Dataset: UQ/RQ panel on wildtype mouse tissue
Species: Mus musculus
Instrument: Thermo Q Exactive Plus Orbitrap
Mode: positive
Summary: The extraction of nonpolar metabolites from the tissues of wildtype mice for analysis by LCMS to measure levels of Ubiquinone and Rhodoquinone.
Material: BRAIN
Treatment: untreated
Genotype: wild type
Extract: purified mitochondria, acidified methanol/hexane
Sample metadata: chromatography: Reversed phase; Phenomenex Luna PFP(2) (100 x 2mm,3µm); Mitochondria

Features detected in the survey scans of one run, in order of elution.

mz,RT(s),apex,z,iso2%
721.565,584,1.3e5,-,-
846.970,584,1.2e5,-,-
932.462,584,1.2e5,-,-
835.977,584,1.2e5,-,-
916.456,584,1.1e5,-,-
759.428,584,5.3e4,-,-
887.459,585,1.8e5,-,-
850.968,585,1.4e5,-,-
803.016,585,1.3e5,-,-
772.993,585,1.1e5,-,-
627.201,585,1.1e5,-,-
918.460,585,1.1e5,-,-
867.988,585,1.0e5,-,-
626.202,585,8.4e4,-,-
618.790,585,3.9e4,-,-
819.490,585,1.5e5,-,-
619.187,585,9.4e4,1,-
706.408,585,4.2e4,-,-
872.463,585,1.1e5,-,-
636.357,585,6.6e4,-,-
900.484,585,9.6e4,-,-
782.005,585,9.3e4,-,-
896.475,585,1.1e5,-,-
621.200,585,6.4e4,-,-
830.001,585,9.4e4,-,-
856.968,585,6.3e4,-,-
794.570,586,1.4e5,-,-
776.009,586,6.4e4,-,-
859.434,586,1.4e5,1,-
794.001,586,7.2e4,-,-
743.424,586,4.2e4,-,-
821.008,586,7.7e4,-,-
636.346,586,1.0e5,-,-
976.766,586,5.4e4,-,-
634.370,586,4.8e4,-,-
769.013,586,4.6e4,-,-
667.366,586,4.0e4,-,-
817.704,586,1.2e5,-,-
785.002,586,8.5e4,-,-
821.587,586,7.9e4,-,-
638.364,586,5.0e4,-,-
801.677,586,4.8e4,-,-
869.462,586,9.9e4,-,-
611.338,586,7.4e4,-,-
813.675,586,1.9e5,1,-
885.531,586,1.4e5,-,-
706.396,586,8.5e4,1,-
932.475,586,7.2e4,-,-
734.842,586,6.7e4,-,-
918.476,586,5.1e4,-,-
795.562,586,5.1e4,-,-
850.486,586,1.3e5,-,-
818.565,586,1.0e5,-,-
866.472,586,8.1e4,-,-
831.466,586,7.2e4,-,-
845.476,586,6.5e4,-,-
622.372,586,5.7e4,-,-
678.369,586,5.0e4,-,-
856.516,586,1.0e5,-,-
802.564,586,9.4e4,-,-
819.504,586,8.0e4,-,-
917.457,586,7.9e4,-,-
830.569,587,7.0e4,-,-
928.764,587,6.1e4,-,-
899.486,587,5.5e4,-,-
690.398,587,4.1e4,-,-
867.452,587,8.3e4,-,-
944.485,587,7.7e4,-,-
938.449,587,7.2e4,-,-
662.395,587,5.0e4,-,-
889.447,587,4.5e4,-,-
883.515,587,5.9e4,-,-
856.012,587,4.5e4,-,-
734.779,587,4.8e4,-,-
760.873,587,9.0e4,-,-
842.432,587,7.3e4,-,-
904.585,587,6.1e4,-,-
815.544,587,5.2e4,-,-
888.560,587,7.5e4,-,-
637.359,587,4.9e4,-,-
829.705,587,3.7e4,-,-
849.475,587,6.1e4,-,-
917.450,587,5.9e4,-,-
748.809,588,7.6e4,-,-
827.491,588,7.0e4,-,-
901.502,588,6.7e4,-,-
826.474,588,6.3e4,-,-
950.758,588,4.4e4,-,-
846.465,588,6.4e4,-,-
813.700,588,1.8e5,1,-
786.492,588,1.7e5,-,-
761.876,588,4.8e4,-,-
841.414,588,1.2e5,-,-
870.461,588,8.0e4,-,-
929.442,588,6.6e4,-,-
869.451,588,6.9e4,-,-
863.518,588,6.3e4,-,-
868.450,588,6.2e4,-,-
842.581,588,7.5e4,-,-
606.374,588,5.5e4,-,-
845.464,588,5.1e4,-,-
900.486,588,5.0e4,-,-
952.771,588,3.9e4,-,-
820.452,588,6.2e4,-,-
840.427,588,7.3e4,-,-
877.545,588,5.5e4,-,-
913.447,588,7.1e4,-,-
926.461,588,4.8e4,-,-
803.444,588,4.5e4,-,-
616.187,588,3.7e4,-,-
857.428,589,9.7e4,-,-
842.416,589,9.4e4,-,-
896.471,589,6.7e4,-,-
899.473,589,5.5e4,-,-
917.445,589,5.1e4,-,-
915.452,589,8.8e4,-,-
830.431,589,5.8e4,-,-
865.452,589,5.0e4,-,-
930.470,589,4.9e4,-,-
942.471,589,7.5e4,-,-
852.479,589,7.0e4,-,-
855.435,589,5.3e4,-,-
849.484,589,4.8e4,-,-
868.464,589,4.6e4,-,-
917.461,589,4.3e4,-,-
870.475,589,7.2e4,-,-
803.567,589,4.0e4,-,-
826.473,589,5.2e4,-,-
929.452,589,5.1e4,-,-
916.448,589,8.0e4,-,-
802.584,589,7.1e4,-,-
910.537,589,5.7e4,-,-
828.537,589,8.1e4,-,-
907.508,589,6.5e4,-,-
847.469,589,6.0e4,-,-
862.568,589,5.6e4,-,-
839.426,589,6.5e4,-,-
899.483,589,5.5e4,-,-
912.439,590,4.8e4,-,-
857.409,590,1.3e5,-,-
943.478,590,7.2e4,-,-
815.547,590,4.8e4,-,-
805.446,590,4.3e4,-,-
802.564,590,6.7e4,-,-
863.527,590,4.0e4,-,-
884.554,590,1.4e5,-,-
865.426,590,7.4e4,-,-
818.563,590,6.5e4,-,-
889.573,590,6.2e4,-,-
916.460,590,6.6e4,-,-
803.429,590,6.0e4,-,-
856.411,590,1.7e5,-,-
852.478,590,7.3e4,-,-
853.478,590,7.1e4,-,-
855.430,590,6.2e4,-,-
831.431,590,4.7e4,-,-
928.446,591,5.6e4,-,-
827.478,591,4.8e4,-,-
824.444,591,8.9e4,-,-
870.468,591,8.6e4,-,-
915.461,591,7.4e4,-,-
861.419,591,5.9e4,-,-
890.630,591,9.2e4,-,-
851.480,591,8.0e4,-,-
636.349,591,6.1e4,-,-
937.450,591,4.9e4,-,-
938.456,591,6.7e4,-,-
930.454,591,3.8e4,-,-
854.406,591,1.3e5,-,-
914.453,591,1.0e5,-,-
926.443,591,9.2e4,-,-
901.521,591,6.7e4,-,-
867.446,591,7.9e4,-,-
799.570,591,3.8e4,-,-
838.423,592,1.5e5,-,-
898.483,592,7.2e4,-,-
846.473,592,6.4e4,-,-
927.442,592,5.9e4,-,-
840.424,592,1.4e5,-,-
734.841,592,5.2e4,-,-
832.453,592,5.2e4,-,-
802.424,592,7.5e4,-,-
867.448,592,7.2e4,-,-
839.424,592,9.8e4,-,-
849.466,592,5.0e4,-,-
844.456,592,7.1e4,-,-
872.466,592,1.0e5,-,-
911.553,592,6.7e4,-,-
818.560,592,4.9e4,-,-
761.875,592,4.2e4,-,-
830.407,592,8.3e4,-,-
903.565,592,7.2e4,-,-
944.479,592,6.3e4,-,-
826.457,592,6.0e4,-,-
656.572,592,3.8e4,-,-
861.538,593,6.0e4,-,-
831.567,593,5.6e4,-,-
931.482,593,5.2e4,-,-
604.537,593,6.5e4,-,-
937.457,593,5.0e4,-,-
